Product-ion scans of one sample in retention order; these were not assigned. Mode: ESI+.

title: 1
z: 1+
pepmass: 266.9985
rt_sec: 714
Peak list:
266.9989 100
250.9676 3

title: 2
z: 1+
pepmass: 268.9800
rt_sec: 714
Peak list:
268.9791 100
234.9608 1
143.1113 1
237.7995 1
124.8841 1
230.9939 1
103.8564 1
207.0251 1
204.7744 1

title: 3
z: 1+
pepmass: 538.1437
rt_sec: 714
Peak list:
223.0637 100
281.0512 56
299.0617 34
225.0432 23
248.9796 7
410.1549 6
133.0475 5
529.2156 5
390.1158 5
529.3264 5

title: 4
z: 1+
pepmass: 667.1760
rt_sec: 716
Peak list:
429.0498 100
649.1145 49
355.1355 43
631.3125 41
267.1903 24
582.4038 23
609.3257 21
650.5737 20
401.3557 17
369.1845 16

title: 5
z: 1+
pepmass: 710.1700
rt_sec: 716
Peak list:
674.9050 100

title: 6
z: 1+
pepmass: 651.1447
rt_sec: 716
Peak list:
633.5281 100
221.1157 76
355.2459 47
489.1437 39
565.9885 35
429.1705 34
429.8482 20
224.9445 19
353.4346 17
345.1924 17

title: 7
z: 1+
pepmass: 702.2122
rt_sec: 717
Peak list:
355.0704 100
341.0175 32
223.0638 29
281.0514 28
359.0260 21
285.0094 19
299.0607 17
149.0448 14
429.0881 11
266.9957 9

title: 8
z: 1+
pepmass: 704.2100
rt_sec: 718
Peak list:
669.0787 100
447.1003 95
431.0359 57
445.0497 34
429.0740 31
446.2029 30
371.0182 27
373.0627 26
668.3680 25
372.0901 22

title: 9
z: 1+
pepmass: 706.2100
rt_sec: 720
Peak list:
670.9667 100
449.1000 58
447.1635 53
448.1163 41
431.1209 40
373.1226 40
433.0454 31
446.2153 27
357.2110 26
432.0302 26

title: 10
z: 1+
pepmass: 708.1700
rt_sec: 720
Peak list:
708.1700 100
693.1371 1

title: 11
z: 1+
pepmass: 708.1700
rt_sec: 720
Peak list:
449.1541 100
673.0745 71
451.0859 54
689.8374 47
435.0791 44
450.1717 44
358.3517 38
375.0637 37
301.2864 35
373.0748 33

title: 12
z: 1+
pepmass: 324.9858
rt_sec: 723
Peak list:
307.2811 100
289.2248 23
265.0564 23
151.1182 19
191.9687 19
135.1488 17
207.1472 15
141.0851 14
279.3212 13
267.1656 12

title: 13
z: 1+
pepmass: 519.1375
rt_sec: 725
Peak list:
281.0510 100
299.0614 73
149.0448 57
344.9769 31
415.0386 26
147.0659 19
326.9661 19
221.0842 15
341.0165 13
167.0557 7

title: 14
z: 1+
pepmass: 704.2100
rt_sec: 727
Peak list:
668.9769 100
447.0344 87
431.0966 45
371.0828 32
445.0159 31
446.0659 31
372.0796 29
372.9974 28
686.9701 27
429.0464 25

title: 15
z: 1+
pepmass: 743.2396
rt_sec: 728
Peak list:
724.8975 100
658.0842 78
682.7405 75
473.5434 67
707.3323 51
701.4216 48
685.2932 40
557.0916 35
573.1403 30
725.7407 28

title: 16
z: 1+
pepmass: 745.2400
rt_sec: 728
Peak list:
685.5911 100
727.5242 90
726.5259 56
703.4561 48
608.7968 47
615.2178 45
659.9127 40
428.9725 34
728.5664 33
682.1136 29

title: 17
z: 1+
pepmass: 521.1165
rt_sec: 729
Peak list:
223.0638 100
281.0512 95
299.0618 61
225.0432 38
207.0319 17
149.0451 16
415.0392 12
341.0219 9
357.1442 9
400.9832 9

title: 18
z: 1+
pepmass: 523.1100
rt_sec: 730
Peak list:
505.0302 100
283.0313 80
281.0599 61
299.0469 61
223.0278 46
225.0276 35
301.0434 31
282.0605 30
297.0424 25
300.1756 21

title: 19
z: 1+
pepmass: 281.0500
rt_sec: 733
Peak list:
263.1618 100
207.1346 33
266.9881 12
205.0875 11
221.2390 11
150.1093 10
245.1422 10
123.0547 9
223.1730 9
168.0249 8

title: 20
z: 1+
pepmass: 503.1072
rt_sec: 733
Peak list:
281.0511 100
149.0448 81
299.0616 64
415.0368 47
344.9763 31
147.0656 28
326.9657 24
221.0843 23
341.0176 22
359.0288 13

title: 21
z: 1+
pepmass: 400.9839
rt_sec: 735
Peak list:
383.2887 100
343.1524 56
382.2735 45
300.1414 45
299.2678 27
301.1524 20
271.0894 18
122.9812 18
365.3047 17
311.2669 16

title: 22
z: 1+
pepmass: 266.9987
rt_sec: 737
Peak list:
145.1044 100
227.9244 53
122.0600 45
183.0913 43
237.9209 35
129.0726 33
169.0867 30
224.9796 27
123.0808 18
176.1116 17

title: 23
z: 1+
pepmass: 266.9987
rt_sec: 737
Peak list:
249.1213 100
168.9895 64
231.0280 45
211.0887 32
123.0414 31
209.0591 26
176.0264 23
207.2212 23
151.9250 18
225.1457 17

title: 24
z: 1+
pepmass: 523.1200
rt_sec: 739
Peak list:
504.9865 100
283.0259 77
281.0457 58
299.1114 42
225.1195 34
301.1197 30
297.0864 29
282.0641 29
223.0356 24
300.2060 16

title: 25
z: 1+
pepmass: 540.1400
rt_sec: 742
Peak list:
523.2778 100
522.4829 30
327.2386 14
531.5844 12
483.1727 12
480.2673 11
521.4355 10
454.7269 10
440.2744 9
482.3391 9

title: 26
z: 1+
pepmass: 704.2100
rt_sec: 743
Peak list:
447.1820 100
686.5143 83
669.2919 77
668.6004 57
431.0879 55
446.0753 54
445.0221 52
371.1947 49
685.6196 42
357.1896 41

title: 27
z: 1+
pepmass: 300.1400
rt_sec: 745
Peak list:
282.1557 100
283.1973 82
240.0087 37
242.1352 22
254.1923 22
264.2330 22
215.9778 16
172.1049 15
226.2069 14
241.1176 13

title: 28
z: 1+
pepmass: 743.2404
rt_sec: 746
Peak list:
725.5455 100
658.0155 89
658.8417 45
708.6331 38
724.4807 35
613.4099 33
697.3775 30
685.2889 27
699.3977 27
237.2274 26

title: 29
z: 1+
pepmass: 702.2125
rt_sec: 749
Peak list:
445.0449 100
666.9695 77
429.0738 74
371.0381 59
685.5391 43
354.9717 38
684.5745 30
503.2808 23
617.1725 17
683.5534 17

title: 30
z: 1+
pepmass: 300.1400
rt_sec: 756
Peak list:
300.1429 100
283.1703 47
258.0896 23
239.9631 22
222.2775 15
114.0285 11
238.8130 10
264.2144 10
245.2414 10
168.0606 9

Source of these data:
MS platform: LTQ Velos ETD
Method: LC-MS/MS lipidomics positive mode
Run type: blank
Title: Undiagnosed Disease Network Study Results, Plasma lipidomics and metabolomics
